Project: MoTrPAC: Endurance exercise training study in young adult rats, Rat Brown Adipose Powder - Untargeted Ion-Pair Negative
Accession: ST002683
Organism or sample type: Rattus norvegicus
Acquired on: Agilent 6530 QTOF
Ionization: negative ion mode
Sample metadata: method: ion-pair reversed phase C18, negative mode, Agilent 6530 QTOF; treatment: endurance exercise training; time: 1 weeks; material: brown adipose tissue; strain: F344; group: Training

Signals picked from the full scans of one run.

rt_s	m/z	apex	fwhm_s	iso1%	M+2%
200	334.977	3.1e3	39	-	-
200	511.951	3.0e3	39	-	-
200	412.933	2.9e3	45	-	-
202	352.947	3.3e3	38	-	-
204	367.913	2.4e3	22	-	-
206	452.922	2.6e3	5	-	-
206	314.872	2.6e3	30	-	-
206	234.865	2.4e3	39	-	-
207	189.957	3.2e3	35	-	-
207	494.936	2.6e3	33	-	-
207	370.921	2.4e3	23	-	-
208	340.994	5.3e3	36	-	-
208	434.951	5.3e3	41	-	-
208	429.949	3.8e3	41	-	-
208	410.938	3.1e3	47	-	-
209	504.999	3.2e3	44	-	-
209	534.924	2.4e3	16	-	-
212	267.935	4.9e3	37	-	-
214	202.988	2.4e3	31	-	-
215	422.998	5.4e3	34	-	-
215	435.965	3.2e3	36	-	-
216	416.980	5.3e3	32	-	-
217	176.988	2.6e3	41	-	-
218	447.921	3.4e3	35	-	-
219	291.989	8.7e3	35	-	-
219	491.964	2.8e3	21	-	-
220	507.066	4.1e3	5	-	-
220	440.028	3.9e3	6	31	-
220	440.968	3.7e3	24	-	-
220	529.924	3.6e3	36	-	-
220	383.014	3.4e3	8	-	-
220	482.981	3.3e3	21	-	-
220	251.974	3.1e3	14	-	-
220	455.993	2.5e3	32	-	-
220	406.991	2.5e3	4	-	-
221	349.076	6.4e3	6	-	-
221	425.063	6.2e3	5	-	-
221	443.036	5.8e3	6	22	55
221	365.919	4.5e3	39	-	-
221	465.017	3.0e3	6	-	-
222	535.154	6.8e3	5	25	-
222	385.009	4.1e3	7	-	-
222	118.926	2.8e3	30	-	-
222	114.935	2.7e3	7	-	-
222	326.017	2.6e3	4	-	-
223	436.108	7.6e3	5	23	-
223	261.986	2.9e3	5	-	-
223	467.037	2.8e3	6	-	-
223	244.014	2.6e3	5	-	-
223	368.000	2.4e3	18	-	-
224	414.127	1.1e4	10	25	-
224	353.028	7.9e3	11	-	-
224	168.028	4.6e3	11	-	-
224	128.035	2.6e3	9	-	-
224	151.062	2.5e3	11	-	-
225	337.063	6.1e3	11	-	-
225	700.045	2.8e3	9	-	-
225	258.979	2.6e3	10	-	-
226	366.998	6.4e3	17	-	-
226	102.056	4.9e3	10	-	-
226	201.981	3.8e3	7	-	-
226	227.960	2.7e3	6	-	-
227	215.961	6.1e3	6	24	-
227	184.972	3.8e3	5	-	-
227	115.921	3.7e3	8	-	-
227	320.097	3.1e3	9	-	-
228	346.011	9.7e3	9	37	-
228	132.923	4.9e3	9	18	-
228	100.934	2.9e3	12	-	-
228	678.063	2.8e3	6	24	-
228	478.098	2.7e3	7	-	-
229	349.019	9.9e3	9	24	41
229	515.045	5.7e3	9	48	-
229	500.081	2.8e3	9	-	-
229	718.019	2.4e3	9	-	-
230	371.000	4.6e3	11	23	40
230	522.062	3.6e3	10	-	-
230	537.027	3.1e3	10	-	-
230	540.035	2.6e3	10	-	-
232	326.017	2.4e3	7	-	-
233	385.010	4.3e3	11	-	-
233	114.935	3.2e3	10	-	-
234	124.008	2.4e3	7	-	-
235	134.895	2.9e3	18	-	-
236	535.154	8.9e3	8	32	-
236	117.929	6.4e3	11	-	-
236	440.964	2.9e3	8	-	-
237	443.035	7.3e3	9	23	45
237	425.063	7.1e3	9	16	-
237	349.077	7.1e3	9	20	-
237	130.944	6.7e3	29	-	-
237	440.028	5.6e3	9	27	-
237	406.992	4.0e3	7	-	-
237	465.017	3.0e3	9	-	-
238	507.066	3.0e3	8	-	-
238	431.080	2.8e3	7	-	-
239	383.013	4.4e3	9	-	-
239	340.993	3.5e3	9	-	-
239	482.982	2.9e3	27	-	-
239	373.991	2.7e3	24	-	-
240	510.935	2.4e3	24	-	-
241	474.968	6.2e3	27	-	-
241	574.949	3.2e3	27	50	-
241	580.983	2.7e3	25	-	-
241	558.964	2.5e3	26	-	-
242	434.951	4.7e3	24	-	-
242	456.995	4.7e3	25	-	-
242	416.980	3.6e3	28	-	-
244	232.869	5.1e3	27	-	-
244	556.970	5.0e3	25	-	-
244	340.994	4.0e3	22	-	-
244	598.957	3.1e3	23	-	-
244	412.933	2.9e3	29	-	-
244	334.977	2.8e3	23	-	-
244	440.969	2.6e3	19	-	-
245	576.938	3.0e3	24	-	-
245	218.006	2.5e3	22	-	-
245	352.948	2.4e3	26	-	-
246	216.854	5.6e3	39	-	-
246	422.997	4.6e3	25	-	-
249	244.014	3.8e3	7	-	-
250	492.944	2.8e3	28	-	-
250	370.921	2.5e3	26	-	-
251	529.924	5.8e3	25	-	-
251	523.909	2.5e3	22	-	-
252	299.006	9.6e3	26	12	-
252	236.972	7.6e3	28	-	-
252	316.979	7.0e3	29	-	-
252	476.964	3.3e3	24	-	-
252	353.963	3.1e3	24	-	-
252	118.926	3.1e3	31	-	-
252	394.961	2.9e3	27	-	-
252	251.974	2.6e3	24	-	-
253	267.935	6.0e3	27	-	-
253	447.922	5.2e3	28	-	-
253	511.953	4.8e3	26	-	-
253	605.910	2.7e3	23	-	-
253	504.999	2.7e3	25	-	-
253	538.999	2.7e3	25	-	-
253	494.938	2.6e3	26	-	-
254	398.982	7.3e3	25	-	-
254	392.965	7.0e3	27	-	-
254	381.010	6.8e3	25	-	-
254	429.949	6.3e3	25	-	-
254	374.992	6.2e3	28	-	-
254	347.946	5.0e3	29	-	-
254	435.966	4.7e3	24	-	-
254	480.985	4.7e3	26	-	-
254	516.955	4.7e3	25	41	50
254	400.979	2.9e3	24	-	-
254	638.972	2.9e3	20	-	-
254	611.925	2.7e3	25	-	-
254	534.927	2.6e3	28	-	-
254	234.866	2.4e3	27	-	-
255	141.017	1.0e4	26	-	-
255	463.012	4.5e3	25	-	-
255	455.994	2.9e3	24	-	-
255	531.979	2.7e3	20	-	-
255	593.952	2.4e3	25	-	-
255	576.942	2.4e3	11	-	-
255	573.967	2.4e3	23	-	-
256	498.983	4.9e3	25	24	-
256	531.920	2.6e3	28	-	-
256	318.977	2.5e3	12	-	-
256	631.954	2.4e3	24	-	-
257	318.975	3.0e3	25	-	-
257	368.924	2.9e3	28	-	-
258	199.851	2.4e3	30	-	-
260	282.085	3.6e3	16	-	-
261	231.957	7.0e3	6	-	-
261	229.998	5.5e3	10	-	-
261	309.031	2.6e3	6	-	-
262	287.050	1.0e4	6	14	-
262	317.981	6.2e3	6	-	-
262	303.015	5.6e3	7	-	-
262	436.052	4.3e3	5	-	-
262	320.988	3.7e3	5	-	-
262	244.962	3.2e3	8	-	-
262	247.973	2.8e3	7	-	-
262	342.971	2.5e3	3	-	-
262	442.070	2.4e3	5	-	-
263	200.973	3.7e3	7	-	-
263	480.946	2.7e3	8	29	-
265	386.987	2.9e3	10	-	-
265	462.971	2.4e3	11	-	-
266	266.946	1.0e4	11	-	-
267	335.049	1.0e4	7	14	-
267	282.948	3.7e3	5	-	-
267	300.953	2.9e3	10	-	-
268	197.032	1.1e4	11	13	-
268	342.983	4.2e3	10	-	-
268	366.959	2.7e3	10	-	-
269	166.013	3.7e3	8	-	-
270	364.966	3.7e3	7	-	-
270	373.025	2.9e3	7	-	-
270	440.970	2.4e3	25	-	-
274	365.136	4.0e3	11	-	-
274	480.884	2.5e3	17	-	-
275	392.966	5.9e3	19	-	-
275	381.009	5.1e3	16	-	-
275	232.869	4.2e3	58	-	-
276	299.006	8.3e3	68	-	-
276	476.964	3.4e3	15	-	-
276	574.948	3.3e3	45	-	-
276	463.012	3.2e3	16	-	-
276	340.999	3.0e3	16	-	-
276	605.911	2.9e3	19	-	-
276	349.939	2.5e3	68	-	-
276	525.901	2.5e3	14	-	-
276	598.959	2.4e3	11	-	-
277	435.965	4.5e3	67	-	-
277	456.995	4.0e3	31	-	-
277	423.001	3.9e3	15	-	-
277	523.907	2.6e3	13	-	-
277	235.978	2.6e3	59	-	-
277	531.979	2.5e3	69	-	-
278	398.982	5.4e3	65	-	-
278	511.952	5.1e3	17	-	-
278	474.968	5.0e3	16	-	-
278	394.963	2.6e3	14	-	-
279	374.992	6.5e3	17	-	-
279	429.949	6.4e3	15	22	34
279	480.985	4.9e3	15	-	-
279	498.985	3.6e3	14	-	-
279	516.956	3.4e3	17	-	-
279	390.860	2.4e3	11	-	-
280	556.971	3.7e3	48	-	-
282	377.938	2.5e3	9	-	-
283	1062.019	5.6e3	4	-	-
283	1122.960	5.5e3	4	-	-
283	966.003	4.7e3	3	-	-
283	1155.975	4.4e3	3	-	-
283	955.969	4.0e3	6	-	-
283	454.998	3.2e3	8	-	-
283	582.014	2.6e3	7	-	-
283	255.105	2.5e3	7	-	-
283	662.027	2.4e3	8	-	-
284	427.119	7.9e3	6	30	-
284	500.006	6.0e3	6	-	-
284	422.037	5.8e3	11	31	45
284	445.092	5.4e3	7	37	58
284	173.962	5.0e3	7	-	-
284	509.122	4.7e3	8	-	-
284	337.928	4.7e3	6	-	-
284	419.029	4.7e3	9	-	-
284	173.102	4.4e3	5	-	-
284	501.023	4.0e3	6	46	-
284	346.056	3.2e3	8	-	-
284	482.994	3.2e3	5	-	-
284	328.078	3.1e3	9	-	-
284	552.975	3.0e3	11	-	-
284	436.149	3.0e3	7	-	-
284	486.067	3.0e3	10	-	-
284	609.099	2.9e3	6	-	-
284	470.976	2.8e3	10	-	-
284	476.954	2.8e3	5	-	-
284	585.011	2.5e3	5	-	-
284	550.150	2.5e3	4	-	-
284	282.009	2.4e3	5	-	-
284	420.035	2.4e3	10	-	-
284	472.968	2.4e3	19	-	-
285	322.061	1.3e4	9	20	-
285	337.026	1.3e4	8	-	-
285	246.075	1.2e4	8	-	-
285	351.132	9.9e3	6	27	-
285	442.083	9.9e3	6	46	-
285	404.064	9.2e3	10	-	-
285	340.034	8.0e3	8	23	44
285	338.031	5.2e3	7	-	-
285	527.094	4.6e3	6	-	-
285	504.039	4.4e3	10	38	52
285	501.029	4.2e3	9	44	-
285	451.114	3.7e3	6	-	-
285	103.921	3.7e3	8	-	-
285	360.163	3.6e3	5	-	-
285	498.021	3.6e3	11	-	-
285	532.176	3.4e3	5	-	-
285	503.007	3.1e3	7	-	-
285	433.135	3.0e3	5	-	-
285	614.181	2.9e3	4	-	-
285	334.920	2.9e3	9	-	-
285	485.033	2.9e3	6	-	-
285	419.929	2.7e3	10	-	-
285	524.086	2.5e3	6	-	-
285	303.989	2.5e3	7	-	-
285	606.089	2.3e3	5	-	-
286	372.992	4.9e3	9	-	-
286	580.024	3.3e3	12	-	-
286	379.975	3.2e3	11	-	-
286	124.008	3.1e3	7	-	-
286	280.014	3.0e3	7	-	-
286	331.091	2.7e3	8	-	-
286	480.050	2.4e3	9	-	-
287	634.977	2.6e3	11	-	-
287	577.017	2.5e3	12	53	-
291	199.851	3.2e3	56	-	-
291	611.925	2.6e3	50	-	-
292	576.939	2.5e3	65	-	-
297	141.017	1.1e4	64	-	-
298	249.978	1.3e4	80	-	-
299	394.959	2.9e3	44	-	-
299	598.957	2.7e3	41	-	-
300	529.925	5.3e3	49	39	55
300	410.940	3.7e3	48	-	-
300	429.030	3.7e3	11	-	-
300	368.924	3.2e3	19	-	-
300	307.930	3.1e3	14	-	-
300	492.947	2.8e3	47	-	-
301	347.946	7.4e3	49	-	-
301	645.089	6.1e3	11	-	-
301	449.975	2.4e3	30	-	-
302	975.208	9.2e3	8	34	-
302	660.054	4.6e3	11	37	-
302	289.882	4.0e3	42	-	-
302	627.018	3.7e3	13	-	-
302	601.039	2.6e3	9	-	-
302	1013.155	2.4e3	7	-	-
303	365.919	1.2e4	54	-	-
303	383.114	6.2e3	8	-	-
303	286.061	2.7e3	8	-	-
304	367.916	5.1e3	58	-	-
304	603.041	4.6e3	12	-	-
304	997.189	4.5e3	9	32	-
304	533.106	2.8e3	9	-	-
305	447.922	7.0e3	48	26	60
305	491.965	3.0e3	48	-	-
305	657.947	2.8e3	15	-	-
310	573.967	2.7e3	27	-	-
310	525.900	2.4e3	50	55	-
311	413.984	2.6e3	70	-	-
312	462.925	3.1e3	59	-	-
313	525.005	5.1e3	8	53	-
313	517.141	3.1e3	7	-	-
313	477.991	2.9e3	9	-	-
313	478.996	2.8e3	6	-	-
314	447.061	8.5e3	14	29	-
314	463.024	5.7e3	9	32	-
314	480.989	3.6e3	15	-	-
314	469.044	2.7e3	6	-	-
315	211.959	2.4e3	38	-	-
316	498.983	3.2e3	44	-	-
316	416.980	3.1e3	58	-	-
316	207.967	3.0e3	73	-	-
316	368.922	2.9e3	34	-	-
316	274.105	2.9e3	6	-	-
317	236.972	6.9e3	71	-	-
318	334.977	2.4e3	44	-	-
320	251.974	5.6e3	49	-	-
321	267.935	9.0e3	76	-	-
321	560.992	4.4e3	10	-	-
321	455.995	3.8e3	68	-	-
321	579.972	2.8e3	12	-	-
321	318.975	2.6e3	68	-	-
321	327.956	2.4e3	22	-	-
322	467.035	1.2e4	8	18	-
322	544.979	9.6e3	8	36	-
322	543.021	7.0e3	9	25	-
322	891.113	6.8e3	8	32	21
322	557.985	5.4e3	9	50	-
322	434.951	4.3e3	41	-	-
322	625.023	3.3e3	7	-	-
322	566.959	2.8e3	10	-	-
322	484.905	2.8e3	46	-	-
323	913.095	3.9e3	6	-	-
323	549.037	3.9e3	8	-	-
323	353.963	2.8e3	65	-	-
324	679.194	8.7e3	6	31	-
324	331.981	3.1e3	79	-	-
324	209.963	2.6e3	45	-	-
324	497.982	2.4e3	44	-	-
325	432.984	5.5e3	6	-	-
325	415.062	5.3e3	6	-	-
325	779.119	4.5e3	5	-	-
325	445.991	2.6e3	4	-	-
325	491.048	2.6e3	7	-	-
328	293.018	4.5e3	8	-	-
328	293.047	2.6e3	6	-	-
329	135.030	8.7e3	7	-	-
329	241.012	6.7e3	6	-	-
329	375.019	4.6e3	7	-	-
329	415.979	3.4e3	44	-	-
329	250.974	3.1e3	7	-	-
329	380.924	2.6e3	32	-	-
329	329.968	2.4e3	7	-	-
330	189.957	7.8e3	77	-	-
330	247.964	3.6e3	8	-	-
330	423.929	2.4e3	8	-	-
333	504.935	4.2e3	49	-	-
333	407.953	3.6e3	9	-	-
334	371.007	7.8e3	6	-	-
334	453.009	6.1e3	7	-	-
334	422.932	6.0e3	42	32	-
334	403.981	5.9e3	6	-	-
334	437.044	4.3e3	8	-	-
334	543.961	3.1e3	6	-	-
334	461.987	2.9e3	5	-	-
334	421.939	2.7e3	8	-	-
334	896.023	2.7e3	4	-	-
334	549.974	2.6e3	7	-	-
334	320.901	2.6e3	23	-	-
